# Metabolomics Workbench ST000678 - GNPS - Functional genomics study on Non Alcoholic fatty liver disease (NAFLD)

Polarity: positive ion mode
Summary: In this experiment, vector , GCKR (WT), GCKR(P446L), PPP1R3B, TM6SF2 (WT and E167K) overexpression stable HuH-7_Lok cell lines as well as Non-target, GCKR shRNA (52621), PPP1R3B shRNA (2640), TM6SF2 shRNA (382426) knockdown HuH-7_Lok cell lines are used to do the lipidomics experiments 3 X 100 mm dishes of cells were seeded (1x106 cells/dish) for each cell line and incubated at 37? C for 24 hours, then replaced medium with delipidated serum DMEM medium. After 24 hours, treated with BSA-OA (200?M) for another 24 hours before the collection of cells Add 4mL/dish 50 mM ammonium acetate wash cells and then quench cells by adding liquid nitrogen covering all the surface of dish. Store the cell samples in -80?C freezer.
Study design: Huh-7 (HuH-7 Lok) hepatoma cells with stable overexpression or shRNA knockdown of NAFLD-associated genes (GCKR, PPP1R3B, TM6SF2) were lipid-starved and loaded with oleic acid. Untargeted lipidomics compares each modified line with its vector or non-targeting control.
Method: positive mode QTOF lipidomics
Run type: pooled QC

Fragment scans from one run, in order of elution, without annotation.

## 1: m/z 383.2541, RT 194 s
383.254 (48), 323.224 (100), 301.147 (6)

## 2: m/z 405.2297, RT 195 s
405.231 (48), 364.254 (11), 341.239 (5), 323.225 (100), 293.255 (4)

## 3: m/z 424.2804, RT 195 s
424.283 (38), 383.251 (13), 364.246 (5), 323.226 (100), 237.150 (17)

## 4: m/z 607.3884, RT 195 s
329.244 (54), 323.227 (100), 301.142 (74), 165.092 (6)

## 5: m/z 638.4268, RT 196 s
638.425 (100), 621.338 (1), 621.281 (1), 603.356 (1), 603.160 (1), 603.076 (1), 582.272 (3), 582.235 (5), 582.206 (1), 543.059 (1), 526.208 (1), 353.189 (1), 59.062 (14)

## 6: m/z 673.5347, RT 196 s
673.531 (95), 613.494 (15), 367.280 (14), 329.242 (100)

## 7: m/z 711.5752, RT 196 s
711.572 (15), 651.540 (6), 367.281 (100)

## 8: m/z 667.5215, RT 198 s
667.518 (100), 650.354 (7), 649.319 (4), 607.505 (28), 607.434 (4), 607.399 (11), 607.241 (5), 389.360 (10), 389.341 (7), 372.322 (31), 371.316 (19), 370.334 (3), 323.224 (32), 309.227 (4), 309.213 (13), 301.158 (3), 301.139 (3), 149.025 (3), 130.061 (3), 129.053 (5)

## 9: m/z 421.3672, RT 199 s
403.314 (27), 361.154 (34), 347.290 (50), 290.098 (45), 231.010 (54), 169.023 (23), 59.061 (100)

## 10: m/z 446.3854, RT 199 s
446.383 (100), 429.399 (7), 429.366 (15), 411.384 (22), 405.342 (2), 405.246 (2), 405.222 (6), 397.338 (13), 379.310 (2), 347.283 (4), 333.262 (3), 299.271 (3), 299.253 (6), 281.243 (20), 245.230 (3), 228.188 (7), 165.088 (8), 59.070 (2), 59.063 (11)

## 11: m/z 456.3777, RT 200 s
439.384 (100), 439.357 (45), 421.419 (6), 421.393 (44), 421.362 (63), 415.278 (39), 415.258 (6), 414.267 (25), 407.343 (28), 393.339 (9), 389.334 (72), 361.339 (12), 121.102 (13), 71.070 (5), 71.064 (24)

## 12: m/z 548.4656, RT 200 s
548.460 (30), 539.916 (7), 531.466 (5), 531.443 (47), 531.404 (9), 531.273 (100), 530.423 (5), 397.202 (9), 397.181 (6), 317.107 (4), 307.124 (11), 279.235 (31), 263.127 (9), 251.198 (21), 173.130 (4), 133.059 (4), 119.085 (26)

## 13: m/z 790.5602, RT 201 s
790.558 (100), 772.550 (18), 184.073 (11), 177.091 (1)

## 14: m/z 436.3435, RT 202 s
436.343 (100), 419.367 (8), 419.354 (4), 391.282 (41), 377.137 (3), 279.163 (8), 261.152 (3), 261.146 (3), 217.049 (2), 195.118 (6), 167.033 (11), 149.024 (32), 71.085 (3), 57.075 (2)

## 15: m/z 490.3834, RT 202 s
490.380 (55), 473.377 (5), 473.351 (9), 455.340 (100), 313.272 (40), 100.112 (7)

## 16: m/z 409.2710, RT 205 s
392.288 (100), 391.355 (13), 391.286 (9), 377.306 (7), 349.277 (7), 349.253 (7), 349.236 (11), 280.159 (13), 279.150 (5), 261.156 (6), 168.035 (8), 167.033 (16), 150.026 (47), 149.023 (88), 113.136 (5), 71.087 (4)

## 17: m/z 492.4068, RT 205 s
475.312 (6), 475.192 (5), 457.369 (8), 457.338 (13), 391.289 (5), 363.171 (8), 102.128 (100)

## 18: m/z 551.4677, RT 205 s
534.470 (13), 533.453 (100), 515.453 (39), 497.425 (23), 491.285 (9), 279.234 (5), 59.061 (4)

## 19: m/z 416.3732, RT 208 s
416.369 (100), 399.353 (41), 399.323 (14), 399.251 (12), 381.382 (26), 381.333 (19), 381.294 (4), 363.336 (6), 349.306 (8), 339.286 (4), 303.162 (13), 283.272 (7), 227.164 (5), 211.201 (18), 139.123 (2), 129.060 (2), 121.107 (4), 120.095 (4), 119.093 (2), 111.040 (3), 109.098 (4), 95.087 (2)

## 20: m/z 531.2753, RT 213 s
531.273 (100), 417.373 (1), 411.276 (1), 411.179 (4), 397.199 (7), 307.119 (3), 263.128 (2), 243.105 (2), 235.148 (3), 133.064 (6), 119.085 (25)

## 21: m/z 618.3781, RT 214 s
618.382 (100), 616.446 (1), 601.480 (2), 601.458 (1), 601.423 (1), 601.380 (4), 600.503 (1), 600.458 (1), 586.430 (1), 583.408 (2), 583.092 (1), 559.390 (1), 469.351 (2), 455.351 (3), 455.327 (4), 441.316 (13), 359.163 (3), 340.351 (1), 340.338 (1), 339.335 (5), 338.231 (1), 88.113 (14)

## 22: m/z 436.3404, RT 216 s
436.343 (100), 419.387 (4), 419.368 (6), 418.380 (4), 395.096 (4), 391.285 (57), 377.129 (6), 279.160 (7), 167.032 (6), 149.023 (35)

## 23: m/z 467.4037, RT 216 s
450.365 (100), 450.108 (60), 449.416 (34), 449.396 (20), 449.369 (64), 435.381 (37), 435.355 (36), 432.091 (71), 431.419 (21), 431.395 (34), 431.377 (39), 431.350 (19), 418.032 (19), 417.371 (23), 409.205 (41), 407.326 (18), 407.277 (46), 403.374 (18), 391.276 (22), 344.016 (34), 161.092 (20), 59.062 (45)

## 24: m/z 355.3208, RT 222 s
355.317 (100), 338.353 (21), 338.315 (63), 323.290 (31), 310.322 (7), 295.295 (7), 295.201 (20), 271.168 (12), 243.056 (12), 149.023 (25), 121.102 (8), 95.089 (4), 57.073 (9)

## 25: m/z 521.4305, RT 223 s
521.437 (100), 504.416 (9), 504.306 (11), 503.427 (7), 461.349 (7), 440.347 (5), 391.278 (3), 184.066 (1), 134.099 (3), 131.164 (1), 130.154 (1), 59.069 (9), 59.064 (1)

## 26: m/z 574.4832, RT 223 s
574.482 (100), 557.517 (12), 557.452 (96), 539.452 (15), 521.436 (6), 369.323 (5), 331.257 (9), 303.236 (6), 296.183 (4), 279.236 (18), 279.158 (94), 277.213 (17), 205.083 (33), 149.023 (39), 137.131 (5)

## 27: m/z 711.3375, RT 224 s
711.339 (100), 651.364 (1), 649.215 (2), 638.391 (2), 582.345 (1), 582.318 (1), 538.023 (1), 537.014 (1), 476.271 (1), 433.344 (2), 301.137 (2), 219.175 (4), 217.158 (1), 163.114 (1), 59.063 (7)

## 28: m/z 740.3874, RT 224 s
740.393 (100), 682.501 (2), 658.389 (2), 414.275 (5), 413.272 (2), 382.295 (1), 350.345 (1), 184.070 (2), 88.112 (14)

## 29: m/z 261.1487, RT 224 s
261.146 (38), 160.043 (15), 160.032 (30), 158.931 (10), 141.008 (28), 98.977 (100)

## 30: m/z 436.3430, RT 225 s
436.341 (100), 419.314 (2), 395.097 (2), 391.281 (38), 377.142 (2), 377.119 (3), 279.155 (7), 261.152 (2), 261.142 (3), 261.037 (2), 167.034 (5), 149.023 (33), 113.133 (2), 88.114 (2)
